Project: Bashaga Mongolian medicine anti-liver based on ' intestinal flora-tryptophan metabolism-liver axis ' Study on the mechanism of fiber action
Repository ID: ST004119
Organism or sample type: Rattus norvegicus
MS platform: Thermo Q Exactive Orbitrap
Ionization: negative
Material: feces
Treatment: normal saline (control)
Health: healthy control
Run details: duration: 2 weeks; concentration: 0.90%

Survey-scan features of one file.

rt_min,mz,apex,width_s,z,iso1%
7.06,299.730,7.9e4,17,-,-
7.06,363.221,7.3e4,9,-,-
7.06,408.788,7.2e4,57,-,-
7.06,583.328,7.0e4,13,-,-
7.06,501.322,6.7e4,15,-,-
7.06,191.931,5.7e4,87,-,-
7.06,188.912,3.5e4,24,-,-
7.06,298.733,3.3e4,13,-,-
7.06,527.303,3.1e4,15,-,-
7.06,241.757,2.7e4,28,-,-
7.06,312.226,2.6e4,13,-,-
7.06,552.723,2.6e4,11,-,-
7.06,494.790,2.6e4,15,-,-
7.06,200.858,2.3e4,13,-,-
7.06,513.289,2.3e4,11,-,-
7.06,640.451,2.2e4,13,-,-
7.06,383.957,1.8e4,13,-,-
7.06,328.827,1.4e4,9,-,-
7.06,396.788,1.3e4,9,-,-
7.10,237.149,1.8e5,9,-,-
7.10,521.294,1.4e5,11,-,-
7.10,489.323,1.4e5,9,-,-
7.10,334.863,1.1e5,26,-,-
7.10,370.839,6.5e4,24,-,-
7.10,322.851,5.4e4,22,-,-
7.10,293.249,5.2e4,15,-,-
7.10,163.846,4.4e4,15,-,-
7.10,246.864,3.9e4,11,-,-
7.10,296.851,3.4e4,44,-,-
7.10,209.918,3.3e4,13,-,-
7.10,205.923,3.0e4,15,-,-
7.10,163.913,2.8e4,52,-,-
7.10,163.896,2.5e4,15,-,-
7.10,117.018,2.5e4,76,-,-
7.10,299.919,1.3e4,11,-,-
7.10,525.323,1.3e4,11,-,-
7.10,247.898,1.3e4,13,-,-
7.10,524.368,1.2e4,11,-,-
7.14,481.263,1.7e5,11,-,-
7.14,209.948,1.3e5,28,-,-
7.14,457.333,1.1e5,13,-,-
7.14,314.817,1.0e5,24,-,-
7.14,647.362,6.0e4,9,-,-
7.14,263.866,4.2e4,26,-,-
7.14,161.849,3.7e4,15,-,-
7.14,259.878,3.5e4,15,-,-
7.14,459.312,3.3e4,17,-,-
7.14,287.799,3.2e4,17,-,-
7.14,525.289,3.1e4,20,-,-
7.14,489.358,3.0e4,13,-,-
7.14,264.874,2.9e4,15,-,-
7.14,484.790,2.9e4,15,-,-
7.14,451.306,2.7e4,24,-,-
7.14,245.903,2.5e4,39,-,-
7.14,192.932,2.3e4,100,-,-
7.14,126.880,2.3e4,22,-,-
7.17,147.938,7.0e4,26,-,-
7.17,503.338,6.6e4,11,-,-
7.17,457.296,4.5e4,11,-,-
7.17,537.325,4.4e4,15,-,-
7.17,476.776,4.3e4,96,-,-
7.17,340.855,3.8e4,41,-,-
7.17,185.925,2.7e4,20,-,-
7.17,343.820,2.6e4,11,-,-
7.17,224.920,1.8e4,15,-,-
7.17,449.267,1.3e4,17,-,-
7.21,433.332,3.7e5,11,1,24
7.21,124.890,3.4e5,154,-,-
7.21,291.160,1.1e5,7,-,-
7.21,120.898,5.9e4,61,-,-
7.21,335.862,5.2e4,52,-,-
7.25,569.193,3.2e5,9,-,-
7.25,698.133,2.9e5,15,-,-
7.25,170.883,2.9e5,198,-,-
7.25,598.208,2.3e5,9,-,-
7.25,542.174,2.0e5,7,-,-
7.25,277.144,1.5e5,11,-,-
7.25,637.181,1.4e5,11,-,-
7.25,212.884,1.3e5,144,-,-
7.25,216.013,1.1e5,303,-,-
7.25,190.014,7.8e4,78,-,-
7.25,622.233,7.1e4,11,-,-
7.25,215.880,6.6e4,124,-,-
7.25,491.338,6.1e4,11,-,-
7.25,605.244,5.8e4,17,-,-
7.25,328.052,5.4e4,13,-,-
7.25,185.865,4.8e4,22,-,-
7.25,449.291,4.5e4,17,-,-
7.25,535.364,2.6e4,39,-,-
7.25,463.306,2.4e4,28,-,-
7.25,482.356,2.2e4,15,-,-
7.25,260.863,1.7e4,17,-,-
7.28,620.190,3.4e5,9,-,-
7.28,550.208,2.6e5,9,-,-
7.28,595.185,2.5e5,9,-,-
7.28,588.253,1.7e5,11,1,34
7.28,510.237,1.7e5,9,-,-
7.28,593.206,1.7e5,9,-,-
7.28,582.236,1.4e5,9,-,-
7.28,178.915,1.4e5,115,-,-
7.28,113.070,1.3e5,9,-,-
7.28,597.199,1.2e5,9,-,-
7.28,600.208,1.2e5,13,-,-
7.28,592.196,1.1e5,11,-,-
7.28,515.274,8.4e4,9,-,-
7.28,632.188,7.9e4,9,-,-
7.28,229.916,7.0e4,63,-,-
7.28,652.128,6.0e4,9,-,-
7.28,356.047,5.6e4,11,-,-
7.28,157.930,1.6e4,20,-,-
7.32,725.396,2.9e5,7,-,-
7.32,333.205,1.6e5,7,-,-
7.32,699.380,1.4e5,11,1,34
7.32,502.293,1.1e5,9,-,-
7.32,611.379,4.5e4,9,-,-
7.32,315.825,1.4e4,50,-,-
7.36,279.233,2.1e5,9,1,20
7.36,323.223,2.1e5,15,-,-
7.36,564.332,1.5e5,11,-,-
7.36,495.279,4.4e4,20,-,-
7.39,188.932,1.4e5,122,-,-
7.39,306.868,4.1e4,50,-,-
7.39,100.952,3.5e4,28,-,-
7.39,279.848,2.3e4,26,-,-
7.39,328.827,2.3e4,24,-,-
7.43,271.228,2.2e5,22,-,-
7.43,608.318,1.9e5,7,-,-
7.43,480.311,1.8e5,9,-,-
7.43,530.302,1.7e5,7,-,-
7.43,663.411,1.5e5,9,-,-
7.43,640.256,1.1e5,7,-,-
7.43,241.894,7.5e4,22,-,-
7.43,498.784,7.4e4,41,-,-
7.43,143.938,6.6e4,91,-,-
7.43,196.906,5.2e4,55,-,-
7.43,145.941,4.5e4,126,-,-
7.43,465.786,3.2e4,11,-,-
7.43,326.847,3.0e4,33,-,-
7.43,619.384,3.0e4,15,-,-
7.43,209.066,3.0e4,39,-,-
7.43,625.467,3.0e4,26,-,-
7.43,207.102,1.4e4,26,-,-
7.47,207.918,4.2e5,189,-,-
7.47,324.846,3.8e5,46,-,-
7.47,163.928,2.4e5,180,-,-
7.47,580.328,1.6e5,17,-,-
7.47,334.863,1.3e5,70,-,-
7.47,353.849,1.2e5,157,-,-
7.47,297.827,1.2e5,46,-,-
7.47,342.844,1.1e5,28,-,-
7.47,326.830,7.8e4,43,-,-
7.47,315.254,4.4e4,15,-,-
7.47,552.724,3.5e4,24,-,-
7.47,211.921,3.5e4,28,-,-
7.47,179.936,3.1e4,28,-,-
7.47,241.911,2.9e4,30,-,-
7.47,309.856,2.6e4,20,-,-
7.47,123.893,2.6e4,61,-,-
7.47,555.721,2.4e4,13,1,48
7.47,496.789,2.3e4,20,-,-
7.47,343.820,1.4e4,37,-,-
7.47,119.938,9.7e3,11,-,-
7.50,471.312,1.6e5,13,1,34
7.50,291.197,1.1e5,9,-,-
7.50,557.273,6.9e4,15,-,-
7.50,341.836,4.8e4,50,-,-
7.50,459.312,3.4e4,9,-,-
7.50,316.814,2.7e4,24,-,-
7.50,363.876,2.3e4,33,-,-
7.50,333.859,1.6e4,11,-,-
7.50,390.870,1.4e4,11,-,-
7.54,477.307,1.4e5,13,-,-
7.54,507.332,7.7e4,13,-,-
7.54,221.842,7.3e4,33,-,-
7.54,494.297,5.6e4,11,-,-
7.54,453.300,5.0e4,13,-,-
7.54,251.846,4.7e4,41,-,-
7.54,420.841,4.5e4,46,-,-
7.54,280.869,4.4e4,48,-,-
7.54,159.859,4.2e4,22,-,-
7.54,361.239,4.0e4,35,-,-
7.54,218.868,3.0e4,22,-,-
7.54,224.920,2.5e4,24,-,-
7.54,480.793,2.5e4,24,-,-
7.54,567.390,2.0e4,24,-,-
7.54,129.958,1.2e4,13,-,-
7.54,223.911,1.2e4,20,-,-
7.57,566.346,3.9e5,9,1,27
7.57,449.327,3.0e5,9,1,30
7.57,481.354,1.4e5,11,1,37
7.57,425.231,8.8e4,15,-,-
7.57,299.259,8.4e4,13,-,-
7.57,659.510,8.1e4,11,-,-
7.57,548.341,3.5e4,9,-,-
7.57,310.864,2.5e4,24,-,-
7.57,340.836,2.3e4,26,-,-
7.57,174.933,1.9e4,35,-,-
7.57,566.771,1.3e4,17,-,-
7.61,128.009,3.7e5,89,-,-
7.61,193.815,2.5e5,59,-,-
7.61,429.297,2.5e5,9,1,29
7.61,395.153,1.9e5,9,-,-
7.61,537.289,1.6e5,11,1,23
7.61,251.165,1.5e5,9,-,-
7.61,226.824,1.5e5,37,-,-
7.61,496.268,1.4e5,9,-,-
7.61,249.849,9.3e4,61,-,-
7.61,313.238,9.2e4,9,-,-
7.61,507.310,9.0e4,39,1,37
7.61,161.849,6.7e4,33,-,-
7.61,209.833,6.2e4,33,-,-
7.61,301.727,4.4e4,11,-,-
7.61,138.906,4.3e4,39,-,-
7.61,163.846,4.2e4,39,-,-
7.61,195.138,3.9e4,17,-,-
7.61,191.928,3.3e4,15,-,-
7.61,224.803,3.2e4,7,-,-
7.61,467.278,2.9e4,22,-,-
7.61,381.960,2.7e4,20,-,-
7.61,325.166,2.6e4,26,-,-
7.61,210.949,2.6e4,26,-,-
7.61,537.377,2.5e4,17,-,-
7.61,227.894,2.4e4,15,-,-
7.61,177.091,1.4e4,15,-,-
7.61,172.867,1.4e4,26,-,-
7.61,539.359,1.2e4,9,-,-
7.61,378.778,1.1e4,20,-,-
7.65,561.328,3.8e5,9,1,35
7.65,543.391,2.7e5,7,-,-
7.65,601.247,1.9e5,7,-,-
7.65,581.333,1.6e5,11,-,-
7.65,501.322,1.1e5,13,-,-
7.65,483.312,1.0e5,9,-,-
7.65,433.332,7.9e4,11,-,-
7.65,166.891,5.6e4,133,-,-
7.65,472.834,5.3e4,137,-,-
7.65,492.771,5.2e4,30,-,-
7.65,563.272,5.2e4,9,-,-
7.65,197.798,4.0e4,30,-,-
7.65,237.061,3.7e4,28,-,-
7.65,227.934,3.1e4,13,-,-
7.65,204.863,2.8e4,13,-,-
7.65,306.816,2.8e4,22,-,-
7.65,299.919,2.7e4,20,-,-
7.65,220.834,2.7e4,30,-,-
7.65,389.922,2.4e4,33,-,-
7.65,499.308,2.3e4,26,-,-
7.65,369.843,2.2e4,20,-,-
7.65,189.851,1.5e4,13,-,-
7.68,576.333,8.9e4,9,-,-
7.68,343.249,5.0e4,13,-,-
7.68,158.978,3.6e4,26,-,-
7.68,489.322,3.6e4,13,-,-
7.68,656.714,2.5e4,11,-,-
7.68,215.993,2.4e4,52,-,-
7.68,118.898,2.4e4,13,-,-
7.72,725.396,1.8e5,9,1,38
7.72,536.208,1.8e5,7,-,-
7.72,289.181,1.5e5,7,-,-
7.72,219.845,1.1e5,46,-,-
7.72,417.301,8.3e4,7,-,-
7.72,471.348,4.9e4,9,-,-
7.72,120.898,4.7e4,30,-,-
7.72,170.870,3.3e4,26,-,-
7.72,197.910,3.1e4,35,-,-
7.72,125.898,3.0e4,30,-,-
7.72,233.930,2.6e4,19,-,-
7.72,117.054,2.4e4,13,-,-
7.72,138.019,2.4e4,74,-,-
7.72,178.923,2.3e4,46,-,-
7.72,214.891,2.2e4,26,-,-
7.72,316.870,2.0e4,15,-,-
7.72,228.821,1.9e4,17,-,-
7.72,253.843,1.3e4,15,-,-
7.76,523.313,2.8e5,17,1,28
7.76,240.902,1.4e5,111,-,-
7.76,461.328,5.9e4,15,-,-
7.76,477.322,4.9e4,81,-,-
7.76,277.144,4.3e4,15,-,-
7.76,163.896,3.6e4,30,-,-
7.76,487.343,3.1e4,28,-,-
7.76,639.395,3.0e4,9,-,-
7.76,129.018,2.7e4,11,-,-
7.76,119.906,2.4e4,37,-,-
7.76,401.088,2.2e4,39,-,-
7.76,394.891,2.0e4,28,-,-
7.76,300.730,1.9e4,11,-,-
7.76,203.844,1.9e4,26,-,-
7.79,511.268,1.6e5,11,1,19
7.79,495.316,5.7e4,9,-,-
7.79,489.359,5.3e4,26,-,-
7.79,493.354,3.9e4,22,-,-
7.83,583.337,2.4e5,9,1,36
7.83,455.242,1.9e5,13,-,-
7.83,503.338,1.8e5,9,-,-
7.83,271.228,1.4e5,9,-,-
7.83,106.040,1.3e5,20,-,-
7.83,243.196,1.2e5,9,-,-
7.83,634.334,9.8e4,6,-,-
7.83,595.289,8.7e4,11,-,-
7.83,556.317,8.3e4,9,-,-
7.83,506.324,7.2e4,9,-,-
7.83,638.276,6.4e4,9,-,-
7.83,362.784,3.5e4,26,-,-
7.83,241.758,3.2e4,13,-,-
7.83,311.169,2.8e4,35,-,-
7.83,130.040,2.4e4,15,-,-
7.83,102.932,2.4e4,37,-,-
7.86,231.931,2.9e5,204,-,-
7.86,187.941,2.6e5,170,-,-
7.86,197.889,2.2e5,174,-,-
7.86,104.927,2.0e5,144,-,-
7.86,153.899,1.5e5,141,-,-
7.86,546.281,1.1e5,11,-,-
7.86,578.219,1.1e5,22,1,57
7.86,463.179,9.9e4,6,-,-
7.86,602.179,9.2e4,9,-,-
7.86,199.886,7.8e4,59,-,-
7.86,419.280,7.3e4,15,-,-
7.86,161.884,6.4e4,26,-,-
7.86,145.930,6.2e4,33,-,-
7.86,536.132,6.0e4,17,-,-
7.86,443.170,5.5e4,17,-,-
7.86,356.047,5.4e4,11,-,-
7.86,168.931,5.2e4,70,-,-
7.86,155.896,5.1e4,57,-,-
7.86,431.316,4.6e4,15,-,-
7.86,387.139,4.4e4,17,-,-
7.86,484.790,3.8e4,22,-,-
7.86,232.931,3.7e4,52,-,-
7.86,188.941,2.8e4,61,-,-
7.86,344.865,2.7e4,13,-,-
7.86,443.316,2.3e4,20,-,-
7.86,390.870,1.9e4,22,-,-
7.86,189.861,1.5e4,17,-,-
7.90,561.328,3.0e5,9,-,-
7.90,373.238,2.7e5,6,-,-
7.90,493.302,1.8e5,11,-,-
7.90,247.170,1.1e5,9,-,-
7.90,526.351,7.5e4,6,-,-
7.90,521.348,4.8e4,28,-,-
7.90,393.138,3.9e4,9,-,-
7.90,497.294,3.3e4,20,-,-
7.90,126.880,3.2e4,19,-,-
7.90,231.943,2.5e4,33,-,-
7.90,689.027,1.9e4,15,-,-
7.94,461.306,1.3e5,9,-,-
7.94,399.254,7.8e4,9,-,-
7.94,265.217,7.7e4,17,-,-
7.94,463.343,5.4e4,15,-,-
7.94,454.054,5.3e4,9,-,-
7.94,363.222,2.3e4,13,-,-
7.94,328.052,1.3e4,24,-,-
7.97,471.348,2.1e5,9,-,-
7.97,182.896,5.2e4,111,-,-
7.97,655.478,4.1e4,22,-,-
7.97,624.455,3.7e4,22,-,-
7.97,291.160,2.3e4,13,-,-
7.97,225.909,1.9e4,39,-,-
8.01,453.301,3.4e5,7,-,-
8.01,375.254,3.0e5,9,1,27
8.01,566.219,2.1e5,11,1,33
8.01,405.301,1.7e5,15,-,-
8.01,557.273,1.5e5,15,1,32
8.01,534.281,1.5e5,11,-,-
8.01,551.271,1.2e5,11,-,-
8.01,523.312,8.5e4,11,-,-
8.01,404.846,4.5e4,46,-,-
8.01,293.249,4.0e4,13,-,-
8.01,457.296,3.8e4,11,-,-
8.04,313.238,4.0e5,11,-,-
8.04,458.085,2.5e5,11,1,24
8.04,380.166,1.9e5,9,-,-
8.04,442.166,1.4e5,11,-,-
8.04,416.143,1.3e5,11,-,-
8.04,465.156,1.2e5,11,1,29
8.04,497.093,1.1e5,11,-,-
8.04,414.158,1.1e5,9,-,-
8.04,577.079,9.7e4,11,-,-
8.04,482.146,9.2e4,13,-,-
8.04,433.218,8.9e4,9,-,-
8.04,438.171,8.3e4,13,-,-
8.04,352.171,7.9e4,15,-,-
8.04,445.174,7.8e4,9,-,-
8.04,396.161,6.9e4,9,-,-
8.04,479.155,6.1e4,9,-,-
8.04,395.173,5.8e4,11,-,-
8.04,418.140,5.5e4,11,-,-
8.04,538.129,5.4e4,17,-,-
8.04,331.231,5.4e4,7,-,-
8.04,426.102,4.4e4,9,-,-
8.04,420.113,3.6e4,15,-,-
8.04,465.321,3.5e4,17,-,-
8.08,293.212,2.8e5,9,1,16
8.08,543.099,2.2e5,11,1,31
8.08,432.137,2.1e5,11,-,-
8.08,449.127,1.9e5,11,1,24
8.08,429.301,1.7e5,9,-,-
8.08,560.088,1.5e5,11,-,-
8.08,459.156,1.1e5,11,-,-
